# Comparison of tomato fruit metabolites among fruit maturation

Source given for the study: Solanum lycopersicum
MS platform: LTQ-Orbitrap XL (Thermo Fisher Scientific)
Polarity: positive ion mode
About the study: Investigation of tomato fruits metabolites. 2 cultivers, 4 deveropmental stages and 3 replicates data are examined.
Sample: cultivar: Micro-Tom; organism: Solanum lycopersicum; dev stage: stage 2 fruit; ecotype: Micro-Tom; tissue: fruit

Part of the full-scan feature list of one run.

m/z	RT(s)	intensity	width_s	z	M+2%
457.155	1093	1.1e5	12	1	-
249.060	1093	7.4e4	12	-	-
325.113	1093	7.4e4	17	-	-
419.191	1093	7.0e4	12	1	-
1268.591	1093	5.6e4	10	1	-
552.207	1093	5.1e4	10	1	-
650.390	1093	4.8e4	12	-	-
219.102	1095	2.6e5	11	1	-
237.112	1095	2.0e5	11	1	-
523.217	1095	1.0e5	11	1	-
540.244	1095	1.0e5	11	1	-
570.254	1095	6.6e4	11	1	-
652.318	1095	5.5e4	8	2	-
304.248	1095	5.3e4	11	-	-
506.202	1100	1.2e5	19	1	-
652.412	1100	3.8e4	9	-	-
320.186	1103	6.2e4	11	-	-
517.275	1103	5.1e4	13	-	-
623.315	1105	1.1e5	9	2	-
772.448	1105	6.3e4	7	-	-
606.239	1105	6.1e4	9	1	-
652.318	1107	6.1e4	9	-	-
358.205	1107	5.1e4	12	-	-
934.501	1109	6.4e4	10	1	-
840.422	1111	4.4e4	11	-	-
327.396	1111	4.1e4	8	-	-
662.262	1112	2.7e5	13	2	-
657.789	1112	2.4e5	13	2	-
619.208	1112	1.5e5	10	1	-
488.759	1112	1.2e5	11	2	-
554.288	1112	1.1e5	10	-	-
259.081	1112	9.7e4	10	-	-
1108.554	1112	8.5e4	11	1	-
669.794	1112	6.4e4	13	2	-
685.769	1112	6.3e4	10	2	-
407.733	1112	6.0e4	10	2	-
635.807	1114	3.4e5	10	2	-
163.060	1114	2.6e5	11	-	-
646.798	1114	1.6e5	13	2	-
487.166	1114	1.5e5	11	1	-
436.856	1114	1.5e5	11	3	-
442.180	1114	1.4e5	11	3	-
677.783	1114	1.4e5	10	2	-
634.395	1114	1.3e5	11	1	-
473.754	1114	1.2e5	10	2	-
141.179	1114	1.2e5	8	-	-
569.786	1114	1.2e5	10	2	-
853.083	1114	1.2e5	8	3	-
670.788	1114	9.5e4	13	2	-
847.407	1114	9.4e4	8	3	-
647.786	1114	7.9e4	11	2	-
141.291	1114	7.0e4	8	-	-
431.530	1114	6.9e4	8	3	-
472.342	1114	6.2e4	10	-	-
865.378	1114	5.6e4	5	-	-
1279.121	1114	5.5e4	8	2	-
115.039	1114	5.2e4	11	-	-
161.080	1114	4.4e4	11	-	-
644.842	1114	4.4e4	10	-	-
904.418	1114	4.3e4	6	2	-
946.501	1114	4.1e4	11	1	-
444.270	1114	3.9e4	24	-	-
644.301	1115	1.3e5	6	2	-
399.191	1115	7.7e4	10	1	-
654.785	1115	6.2e4	11	2	-
241.071	1115	6.0e4	11	-	-
586.249	1115	5.4e4	12	-	-
814.429	1115	5.4e4	10	-	-
667.792	1115	4.6e4	13	2	-
1432.660	1115	4.3e4	10	1	-
289.092	1115	4.1e4	36	-	-
542.288	1117	3.1e5	10	2	-
610.395	1117	2.9e5	10	1	-
1066.543	1117	1.2e5	12	1	17
435.129	1117	7.9e4	12	-	-
344.149	1117	5.7e4	10	-	-
448.342	1117	4.7e4	12	-	-
327.401	1119	4.0e4	21	-	-
371.206	1120	9.3e4	16	1	-
679.187	1122	4.2e4	10	-	-
209.154	1122	4.0e4	20	-	-
472.175	1125	9.9e4	12	-	-
698.302	1125	9.1e4	12	1	-
436.218	1127	1.7e5	14	1	-
383.170	1127	4.6e4	12	-	-
790.458	1129	1.4e5	10	1	-
440.191	1129	9.0e4	13	-	-
806.373	1132	8.8e4	9	2	-
934.501	1134	7.7e4	13	1	-
968.340	1134	5.5e4	9	1	-
517.134	1136	8.0e4	13	1	-
652.318	1136	4.9e4	9	2	-
629.315	1136	4.3e4	7	2	-
235.177	1139	4.2e4	11	-	-
517.275	1143	8.7e4	13	1	-
841.351	1145	8.8e4	9	1	-
320.186	1145	5.4e4	13	-	-
679.187	1145	4.9e4	11	-	-
1101.696	1147	1.4e5	547	-	-
696.213	1147	5.5e4	11	-	-
